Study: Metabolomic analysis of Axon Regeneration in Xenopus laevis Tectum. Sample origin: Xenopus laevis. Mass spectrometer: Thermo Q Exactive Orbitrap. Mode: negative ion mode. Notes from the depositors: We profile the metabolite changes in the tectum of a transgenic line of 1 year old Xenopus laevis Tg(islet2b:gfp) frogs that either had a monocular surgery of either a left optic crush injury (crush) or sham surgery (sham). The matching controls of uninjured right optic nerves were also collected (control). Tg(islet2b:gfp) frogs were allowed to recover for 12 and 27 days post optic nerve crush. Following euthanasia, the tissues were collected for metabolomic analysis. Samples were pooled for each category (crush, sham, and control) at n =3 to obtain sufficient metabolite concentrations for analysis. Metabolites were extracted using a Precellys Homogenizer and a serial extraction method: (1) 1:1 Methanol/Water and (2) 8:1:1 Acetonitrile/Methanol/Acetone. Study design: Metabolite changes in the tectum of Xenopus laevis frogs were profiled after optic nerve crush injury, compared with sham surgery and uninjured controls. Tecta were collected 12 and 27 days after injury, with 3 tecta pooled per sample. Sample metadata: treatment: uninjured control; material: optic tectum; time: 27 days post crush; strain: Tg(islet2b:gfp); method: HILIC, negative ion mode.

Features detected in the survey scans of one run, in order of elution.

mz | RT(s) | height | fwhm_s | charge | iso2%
144.0558 | 257 | 1.9e3 | 14 | - | -
156.0559 | 258 | 9.2e3 | 5 | - | -
189.8918 | 258 | 2.4e3 | 24 | - | -
245.8529 | 259 | 2.5e3 | 19 | - | -
87.7154 | 259 | 2.2e3 | 27 | - | -
189.9311 | 260 | 4.3e4 | 12 | - | -
197.8028 | 260 | 3.5e4 | 7 | - | -
177.8649 | 260 | 3.3e4 | 6 | - | -
142.8957 | 260 | 2.9e4 | 14 | - | -
224.8034 | 260 | 2.6e4 | 7 | - | -
191.8546 | 260 | 2.2e4 | 13 | - | -
159.8687 | 260 | 2.1e4 | 7 | - | -
139.0010 | 260 | 2.0e4 | 8 | - | -
135.9700 | 260 | 1.8e4 | 10 | - | -
132.8695 | 260 | 1.5e4 | 16 | - | -
132.8703 | 260 | 7.4e3 | 5 | - | -
131.9893 | 260 | 5.7e3 | 7 | - | -
206.7890 | 260 | 5.3e3 | 5 | - | -
171.8314 | 260 | 5.0e3 | 24 | - | -
231.8182 | 260 | 4.2e3 | 6 | - | -
173.8674 | 260 | 3.4e3 | 7 | - | -
206.8399 | 260 | 3.4e3 | 21 | - | -
340.6839 | 260 | 2.8e3 | 12 | - | -
350.0079 | 260 | 2.7e3 | 7 | - | -
789.3974 | 260 | 2.6e3 | 29 | - | -
87.7158 | 260 | 2.5e3 | 25 | - | -
309.0667 | 260 | 2.4e3 | 8 | - | -
164.8387 | 260 | 2.4e3 | 9 | - | -
188.9712 | 260 | 2.4e3 | 8 | - | -
212.8345 | 260 | 2.4e3 | 13 | - | -
288.0879 | 260 | 2.3e3 | 14 | - | -
484.2645 | 260 | 2.3e3 | 13 | - | -
242.9436 | 260 | 2.2e3 | 18 | - | -
163.9074 | 260 | 2.2e3 | 10 | - | -
134.8597 | 260 | 2.1e3 | 8 | - | -
195.7736 | 260 | 2.0e3 | 16 | - | -
176.8364 | 260 | 2.0e3 | 18 | - | -
195.9915 | 260 | 2.0e3 | 9 | - | -
256.8223 | 260 | 1.9e3 | 9 | - | -
87.7128 | 261 | 2.5e3 | 22 | - | -
436.0717 | 261 | 2.4e3 | 19 | - | -
146.9075 | 261 | 2.0e3 | 7 | - | -
166.8325 | 262 | 4.8e4 | 8 | - | -
180.9725 | 262 | 3.0e4 | 5 | - | -
248.9606 | 262 | 2.0e4 | 4 | - | -
195.8057 | 262 | 1.9e4 | 22 | - | -
139.0010 | 262 | 1.1e4 | 9 | - | -
316.9483 | 262 | 1.0e4 | 5 | - | -
199.8104 | 262 | 7.5e3 | 12 | - | -
384.9360 | 262 | 5.1e3 | 5 | - | -
264.9347 | 262 | 4.3e3 | 17 | - | -
118.9297 | 262 | 3.8e3 | 14 | - | -
170.9435 | 262 | 3.5e3 | 5 | - | -
190.8581 | 262 | 3.2e3 | 14 | - | -
305.7758 | 262 | 2.2e3 | 22 | - | -
197.7702 | 262 | 2.1e3 | 27 | - | -
172.8297 | 263 | 3.7e3 | 12 | - | -
162.8419 | 264 | 6.8e3 | 24 | - | -
148.9515 | 264 | 3.2e3 | 5 | - | -
112.9873 | 267 | 2.8e3 | 10 | - | -
162.8429 | 267 | 2.0e3 | 6 | - | -
186.1031 | 268 | 2.4e4 | 6 | - | -
144.9909 | 268 | 1.3e4 | 15 | - | -
159.8686 | 268 | 1.1e4 | 6 | - | -
112.9868 | 268 | 6.8e3 | 21 | - | -
164.0041 | 268 | 4.6e3 | 6 | - | -
136.8638 | 268 | 2.9e3 | 12 | - | -
84.9499 | 269 | 4.3e4 | 10 | - | -
180.9724 | 269 | 2.8e4 | 4 | - | -
197.8026 | 269 | 2.1e4 | 10 | - | -
105.0182 | 269 | 1.8e4 | 4 | - | -
248.9606 | 269 | 1.4e4 | 4 | - | -
102.9557 | 269 | 1.3e4 | 4 | - | -
107.9927 | 269 | 1.3e4 | 18 | - | -
146.9377 | 269 | 1.3e4 | 15 | - | -
91.0040 | 269 | 9.9e3 | 5 | - | -
137.0082 | 269 | 6.8e3 | 6 | - | -
96.9589 | 269 | 5.0e3 | 10 | - | -
148.9515 | 269 | 4.6e3 | 8 | - | -
194.1030 | 269 | 3.2e3 | 10 | - | -
167.8359 | 270 | 8.9e3 | 10 | - | -
169.8345 | 270 | 2.7e3 | 10 | - | -
187.8608 | 271 | 4.7e4 | 6 | - | -
315.8045 | 272 | 2.4e3 | 25 | - | -
495.7292 | 272 | 2.4e3 | 16 | - | -
157.8717 | 274 | 1.6e4 | 7 | - | -
199.7997 | 274 | 1.1e4 | 12 | - | -
142.8957 | 275 | 1.1e4 | 6 | - | -
157.8703 | 275 | 8.5e3 | 6 | - | -
87.7126 | 275 | 2.0e3 | 14 | - | -
467.7158 | 276 | 1.1e4 | 19 | - | -
471.7099 | 276 | 8.4e3 | 21 | - | -
452.6799 | 276 | 5.9e3 | 19 | - | -
465.7190 | 276 | 4.1e3 | 22 | - | -
456.6740 | 276 | 4.1e3 | 6 | - | -
499.7237 | 276 | 3.6e3 | 15 | - | -
164.8384 | 276 | 3.3e3 | 14 | - | -
497.7265 | 276 | 3.3e3 | 9 | - | -
450.6830 | 276 | 3.1e3 | 19 | - | -
473.7072 | 276 | 3.1e3 | 13 | - | -
125.8719 | 276 | 2.8e3 | 9 | - | -
91.0045 | 276 | 2.4e3 | 5 | - | -
501.7206 | 276 | 2.2e3 | 19 | - | -
195.8165 | 277 | 4.9e3 | 8 | - | -
196.8109 | 278 | 5.0e4 | 12 | - | -
187.8605 | 278 | 4.4e4 | 8 | - | -
197.8030 | 278 | 2.3e4 | 10 | - | -
197.8037 | 278 | 1.9e4 | 6 | - | -
82.9529 | 281 | 4.5e4 | 4 | - | -
102.9556 | 281 | 1.6e4 | 3 | - | -
197.8129 | 281 | 1.3e4 | 8 | - | -
80.9731 | 281 | 6.0e3 | 7 | - | -
454.6769 | 281 | 5.5e3 | 21 | - | -
447.6727 | 281 | 2.4e3 | 12 | - | -
434.5795 | 281 | 2.0e3 | 19 | - | -
82.9707 | 282 | 5.1e4 | 4 | - | -
161.8416 | 282 | 4.7e4 | 12 | - | -
441.6816 | 282 | 3.6e4 | 20 | - | -
439.6845 | 282 | 3.4e4 | 19 | - | -
443.6786 | 282 | 2.4e4 | 14 | - | -
92.0058 | 282 | 2.3e4 | 4 | - | -
411.6532 | 282 | 1.8e4 | 19 | - | -
437.6877 | 282 | 1.6e4 | 19 | - | -
189.9310 | 282 | 1.5e4 | 5 | - | -
92.9268 | 282 | 1.4e4 | 5 | - | -
469.7128 | 282 | 1.0e4 | 14 | - | -
105.0182 | 282 | 9.3e3 | 4 | - | -
445.6757 | 282 | 9.1e3 | 13 | - | -
94.9239 | 282 | 8.2e3 | 4 | - | -
93.0067 | 282 | 8.1e3 | 4 | - | -
177.8442 | 282 | 6.9e3 | 13 | - | -
170.9435 | 282 | 4.5e3 | 3 | - | -
96.9589 | 282 | 3.9e3 | 6 | - | -
789.3835 | 283 | 2.2e3 | 18 | - | -
170.8706 | 284 | 1.3e4 | 7 | - | -
409.6563 | 285 | 6.6e3 | 20 | - | -
417.6443 | 285 | 4.8e3 | 16 | - | -
435.6922 | 285 | 2.0e3 | 13 | - | -
413.6502 | 286 | 2.0e4 | 19 | - | -
161.8491 | 286 | 6.1e3 | 29 | - | -
316.8013 | 286 | 3.0e3 | 13 | - | -
326.8303 | 286 | 2.5e3 | 12 | - | -
87.7153 | 286 | 1.9e3 | 23 | - | -
190.9279 | 287 | 6.3e4 | 7 | 1 | -
170.8701 | 287 | 6.1e4 | 9 | - | -
180.8990 | 287 | 4.8e4 | 4 | - | -
172.8672 | 287 | 4.3e4 | 8 | - | -
180.9724 | 287 | 3.1e4 | 4 | - | -
221.8522 | 287 | 3.0e4 | 9 | - | -
219.8551 | 287 | 2.9e4 | 9 | - | -
248.9605 | 287 | 1.9e4 | 4 | - | -
128.9585 | 287 | 1.8e4 | 4 | - | -
102.9556 | 287 | 1.7e4 | 4 | - | -
146.9377 | 287 | 1.3e4 | 7 | - | -
415.6473 | 287 | 1.3e4 | 18 | - | -
126.8800 | 287 | 1.2e4 | 7 | - | -
171.8703 | 287 | 9.9e3 | 10 | - | -
316.9481 | 287 | 9.8e3 | 4 | - | -
137.0082 | 287 | 9.6e3 | 4 | - | -
136.9088 | 287 | 8.3e3 | 9 | - | -
223.8493 | 287 | 8.2e3 | 9 | - | -
204.9436 | 287 | 8.1e3 | 4 | - | -
164.9265 | 287 | 7.8e3 | 8 | - | -
128.8770 | 287 | 7.7e3 | 8 | - | -
418.6057 | 287 | 6.0e3 | 16 | - | -
265.8511 | 287 | 6.0e3 | 10 | - | -
181.8993 | 287 | 5.9e3 | 9 | - | -
258.9161 | 287 | 5.7e3 | 9 | - | -
163.8462 | 287 | 5.5e3 | 10 | - | -
174.8643 | 287 | 5.3e3 | 8 | - | -
215.8682 | 287 | 5.3e3 | 15 | - | -
184.8859 | 287 | 5.1e3 | 4 | - | -
384.9358 | 287 | 5.1e3 | 4 | - | -
118.9297 | 287 | 5.0e3 | 17 | - | -
196.9465 | 287 | 4.9e3 | 8 | - | -
178.9037 | 287 | 4.7e3 | 4 | - | -
157.8622 | 287 | 4.5e3 | 7 | - | -
264.9347 | 287 | 4.4e3 | 4 | - | -
199.7986 | 287 | 4.3e3 | 6 | - | -
238.9316 | 287 | 4.3e3 | 7 | - | -
332.9223 | 287 | 4.0e3 | 10 | - | -
298.7408 | 287 | 3.1e3 | 12 | - | -
186.8830 | 287 | 3.0e3 | 14 | - | -
166.9236 | 287 | 2.9e3 | 18 | - | -
256.8221 | 287 | 2.8e3 | 8 | - | -
789.4180 | 287 | 2.3e3 | 12 | - | -
400.9095 | 287 | 2.2e3 | 13 | - | -
120.9267 | 287 | 2.1e3 | 17 | - | -
300.7378 | 287 | 2.1e3 | 14 | - | -
191.9284 | 287 | 2.1e3 | 13 | - | -
259.8164 | 289 | 1.2e4 | 9 | - | -
220.7975 | 289 | 3.9e3 | 8 | - | -
267.8483 | 289 | 3.4e3 | 14 | - | -
154.8977 | 289 | 2.9e3 | 13 | - | -
414.6118 | 289 | 2.2e3 | 22 | - | -
127.0002 | 289 | 2.0e3 | 16 | - | -
161.8416 | 291 | 4.4e4 | 6 | - | -
257.8193 | 291 | 3.8e4 | 10 | - | -
255.8222 | 291 | 3.7e4 | 9 | - | -
159.8444 | 291 | 2.5e4 | 8 | 1 | -
196.8109 | 291 | 2.2e4 | 5 | - | -
416.6086 | 291 | 6.8e3 | 9 | - | -
218.8004 | 291 | 3.3e3 | 9 | - | -
296.7437 | 291 | 2.7e3 | 16 | - | -
288.7120 | 291 | 2.7e3 | 14 | - | -
348.6678 | 291 | 2.5e3 | 10 | - | -
87.7174 | 291 | 2.1e3 | 5 | - | -
165.8432 | 291 | 2.0e3 | 13 | - | -
336.8592 | 291 | 2.0e3 | 22 | - | -
261.8133 | 291 | 1.9e3 | 8 | - | -
125.8831 | 291 | 1.9e3 | 9 | - | -
189.9310 | 292 | 1.4e4 | 6 | - | -
179.9021 | 292 | 1.3e4 | 6 | - | -
105.0181 | 292 | 6.1e3 | 5 | - | -
164.8388 | 292 | 5.7e3 | 8 | - | -
168.8748 | 292 | 3.8e3 | 5 | - | -
237.8613 | 292 | 3.3e3 | 25 | - | -
305.7758 | 292 | 3.1e3 | 8 | - | -
346.6706 | 292 | 3.0e3 | 4 | - | -
242.9435 | 292 | 2.9e3 | 14 | - | -
253.8269 | 292 | 2.6e3 | 9 | - | -
258.8192 | 292 | 2.6e3 | 20 | - | -
110.8979 | 292 | 2.5e3 | 16 | - | -
222.7945 | 292 | 2.4e3 | 8 | - | -
318.7984 | 292 | 2.4e3 | 20 | - | -
173.8674 | 292 | 2.4e3 | 12 | - | -
297.7439 | 292 | 2.0e3 | 30 | - | -
92.9268 | 293 | 1.2e4 | 4 | - | -
87.7149 | 293 | 1.9e3 | 22 | - | -
102.9556 | 297 | 2.0e4 | 5 | - | -
105.0182 | 297 | 9.4e3 | 4 | - | -
104.9527 | 297 | 7.5e3 | 5 | - | -
180.9724 | 298 | 2.5e4 | 6 | - | -
134.8650 | 298 | 1.8e4 | 6 | - | -
116.0028 | 298 | 2.0e3 | 20 | - | -
158.8459 | 299 | 6.1e4 | 4 | - | -
190.9280 | 299 | 5.1e4 | 5 | - | -
255.8222 | 299 | 4.2e4 | 4 | - | -
180.8990 | 299 | 4.2e4 | 5 | - | -
257.8193 | 299 | 3.9e4 | 4 | - | -
159.8444 | 299 | 2.0e4 | 5 | - | -
248.9606 | 299 | 1.4e4 | 3 | - | -
189.9310 | 299 | 1.3e4 | 5 | - | -
196.8109 | 299 | 1.3e4 | 3 | - | -
146.9377 | 299 | 1.2e4 | 5 | - | -
259.8164 | 299 | 1.2e4 | 7 | - | -
248.8872 | 299 | 6.7e3 | 5 | - | -
238.8582 | 299 | 5.4e3 | 16 | - | -
197.8122 | 299 | 3.9e3 | 3 | - | -
420.6028 | 299 | 3.8e3 | 7 | - | -
119.9459 | 299 | 3.6e3 | 6 | - | -
258.8190 | 299 | 3.4e3 | 4 | - | -
244.0957 | 299 | 3.3e3 | 13 | - | -
256.8220 | 299 | 3.1e3 | 12 | - | -
326.8303 | 299 | 2.9e3 | 6 | - | -
166.8341 | 299 | 2.7e3 | 18 | - | -
135.9119 | 299 | 2.3e3 | 3 | - | -
452.9233 | 299 | 2.1e3 | 13 | - | -
789.4558 | 300 | 2.0e3 | 10 | - | -
92.9268 | 304 | 2.9e4 | 6 | - | -
102.9556 | 304 | 2.7e4 | 4 | - | -
94.9239 | 304 | 1.9e4 | 6 | - | -
105.0182 | 304 | 1.0e4 | 3 | - | -
87.7148 | 304 | 2.4e3 | 9 | - | -
172.0873 | 305 | 5.1e4 | 6 | - | -
257.8194 | 305 | 3.6e4 | 3 | - | -
255.8223 | 305 | 3.3e4 | 5 | - | -
180.9724 | 305 | 2.5e4 | 5 | - | -
132.8669 | 305 | 2.4e4 | 10 | - | -
193.8151 | 305 | 2.0e4 | 6 | - | -
182.8961 | 305 | 8.1e3 | 3 | - | -
170.9435 | 305 | 6.9e3 | 5 | - | -
152.8828 | 305 | 4.2e3 | 6 | - | -
160.9147 | 305 | 3.0e3 | 9 | - | -
172.9406 | 305 | 2.8e3 | 7 | - | -
162.9117 | 305 | 2.6e3 | 23 | - | -
250.8842 | 305 | 2.5e3 | 17 | - | -
129.9748 | 305 | 2.4e3 | 13 | - | -
203.9468 | 305 | 2.1e3 | 9 | - | -
150.8858 | 306 | 5.7e3 | 8 | - | -
247.8902 | 306 | 3.2e3 | 12 | - | -
140.9118 | 306 | 3.0e3 | 8 | - | -
228.9027 | 306 | 2.5e3 | 7 | - | -
87.7163 | 308 | 1.9e3 | 10 | - | -
158.8459 | 309 | 3.2e4 | 13 | - | -
102.9556 | 312 | 1.5e4 | 5 | - | -
82.9706 | 318 | 3.2e4 | 4 | - | -
190.9279 | 318 | 3.2e4 | 4 | - | -
102.9556 | 318 | 2.4e4 | 4 | - | -
128.9585 | 318 | 2.1e4 | 3 | - | -
92.9268 | 318 | 1.5e4 | 4 | - | -
92.0058 | 318 | 1.2e4 | 4 | - | -
248.9605 | 318 | 1.0e4 | 5 | - | -
94.9238 | 318 | 9.6e3 | 5 | - | -
189.9310 | 318 | 9.2e3 | 4 | - | -
118.9297 | 318 | 8.2e3 | 4 | - | -
104.9527 | 318 | 8.1e3 | 4 | - | -
170.9435 | 318 | 6.6e3 | 5 | - | -
108.9008 | 318 | 5.8e3 | 9 | - | -
182.8961 | 318 | 5.6e3 | 6 | - | -
93.0067 | 318 | 4.8e3 | 6 | - | -
110.8979 | 318 | 3.8e3 | 15 | - | -
160.9146 | 318 | 3.5e3 | 10 | - | -
186.9176 | 318 | 3.0e3 | 13 | - | -
158.8459 | 323 | 2.9e4 | 4 | - | -
190.9279 | 323 | 2.8e4 | 3 | - | -
257.8193 | 323 | 1.5e4 | 3 | - | -
166.8324 | 323 | 1.4e4 | 4 | - | -
132.8668 | 323 | 1.4e4 | 6 | - | -
255.8222 | 323 | 1.4e4 | 3 | - | -
102.9555 | 323 | 5.9e3 | 4 | - | -
189.9310 | 323 | 5.4e3 | 5 | - | -
189.8575 | 323 | 5.2e3 | 5 | - | -
134.8651 | 323 | 5.1e3 | 5 | - | -
219.8551 | 323 | 4.7e3 | 5 | - | -
136.8621 | 323 | 4.2e3 | 6 | - | -
170.8701 | 324 | 2.6e4 | 5 | - | -
180.8990 | 324 | 2.0e4 | 4 | - | -
172.8672 | 324 | 1.5e4 | 5 | - | -
134.8639 | 324 | 8.1e3 | 6 | - | -
92.9268 | 324 | 7.2e3 | 4 | - | -
182.8961 | 324 | 6.0e3 | 4 | - | -
105.0182 | 324 | 5.8e3 | 4 | - | -
174.9554 | 324 | 5.6e3 | 4 | - | -
248.8871 | 324 | 5.3e3 | 5 | - | -
170.9435 | 324 | 5.1e3 | 6 | - | -
94.9238 | 324 | 5.0e3 | 5 | - | -
221.8522 | 324 | 4.6e3 | 4 | - | -
104.9527 | 324 | 4.5e3 | 6 | - | -
258.9160 | 324 | 4.1e3 | 4 | - | -
80.9736 | 325 | 6.0e4 | 4 | - | -
82.9706 | 325 | 2.6e4 | 4 | - | -
92.0058 | 325 | 8.3e3 | 3 | - | -
82.9529 | 325 | 6.6e3 | 5 | - | -
93.0067 | 325 | 3.0e3 | 6 | - | -
80.9736 | 332 | 4.9e4 | 7 | - | -
180.9724 | 332 | 3.3e4 | 3 | - | -
190.9279 | 332 | 2.0e4 | 4 | - | -
170.8701 | 332 | 1.9e4 | 4 | - | -
158.8459 | 332 | 1.8e4 | 4 | - | -
128.9586 | 332 | 1.3e4 | 4 | - | -
172.8672 | 332 | 1.2e4 | 4 | - | -
92.9268 | 332 | 9.3e3 | 10 | - | -
134.8639 | 332 | 9.0e3 | 4 | - | -
166.8324 | 332 | 8.6e3 | 5 | - | -
161.8416 | 332 | 7.9e3 | 4 | - | -
258.9160 | 332 | 7.3e3 | 4 | - | -
105.0182 | 332 | 6.5e3 | 4 | - | -
134.8650 | 332 | 5.9e3 | 4 | - | -
152.8828 | 332 | 3.9e3 | 4 | - | -
187.8605 | 332 | 3.9e3 | 5 | - | -
118.9297 | 332 | 3.4e3 | 6 | - | -
204.9437 | 332 | 3.2e3 | 12 | - | -
128.8770 | 332 | 2.9e3 | 4 | - | -
91.0008 | 332 | 2.6e3 | 10 | - | -
316.8748 | 332 | 2.4e3 | 13 | - | -
94.9238 | 334 | 5.9e3 | 10 | - | -
137.0082 | 334 | 4.6e3 | 5 | - | -
172.9406 | 334 | 4.5e3 | 5 | - | -
93.0067 | 336 | 3.9e3 | 10 | - | -
119.0339 | 336 | 2.2e3 | 10 | - | -
452.9234 | 336 | 2.2e3 | 29 | - | -
82.9707 | 338 | 2.0e4 | 6 | - | -
102.9556 | 339 | 2.8e4 | 8 | - | -
104.9527 | 339 | 1.0e4 | 9 | - | -
92.0058 | 339 | 1.0e4 | 10 | - | -
218.0932 | 339 | 4.6e3 | 9 | - | -
180.9724 | 340 | 4.8e4 | 6 | 1 | -
248.9605 | 340 | 2.2e4 | 7 | 1 | -
170.9435 | 340 | 1.5e4 | 4 | - | -
190.9279 | 340 | 1.5e4 | 4 | - | -
238.9316 | 340 | 1.2e4 | 7 | - | -
128.9585 | 340 | 9.8e3 | 6 | - | -
316.9481 | 340 | 9.4e3 | 7 | - | -
228.9027 | 340 | 7.3e3 | 4 | - | -
306.9194 | 340 | 6.0e3 | 4 | - | -
160.9146 | 340 | 5.2e3 | 5 | - | -
137.0082 | 340 | 4.8e3 | 4 | - | -
196.9465 | 340 | 4.7e3 | 5 | - | -
174.9555 | 340 | 4.7e3 | 6 | - | -
240.9287 | 340 | 4.2e3 | 10 | - | -
264.9347 | 340 | 3.6e3 | 7 | - | -
230.8998 | 340 | 3.6e3 | 13 | - | -
189.9310 | 340 | 3.5e3 | 7 | - | -
332.9221 | 340 | 3.4e3 | 4 | - | -
296.8904 | 340 | 3.1e3 | 10 | - | -
129.9747 | 340 | 2.9e3 | 12 | - | -
374.9069 | 340 | 2.7e3 | 10 | - | -
221.0526 | 340 | 2.4e3 | 10 | - | -
298.8876 | 340 | 2.2e3 | 10 | - | -
262.9764 | 340 | 2.2e3 | 7 | - | -
194.9882 | 341 | 3.3e3 | 6 | - | -
162.9117 | 341 | 3.3e3 | 12 | - | -
326.9036 | 341 | 2.5e3 | 8 | - | -
160.8412 | 347 | 1.1e4 | 3 | - | -
180.9724 | 348 | 4.2e4 | 6 | - | -
82.9706 | 348 | 1.1e4 | 5 | - | -
162.8383 | 348 | 8.5e3 | 7 | - | -
104.9527 | 351 | 9.1e3 | 8 | - | -
105.0182 | 351 | 7.0e3 | 12 | - | -
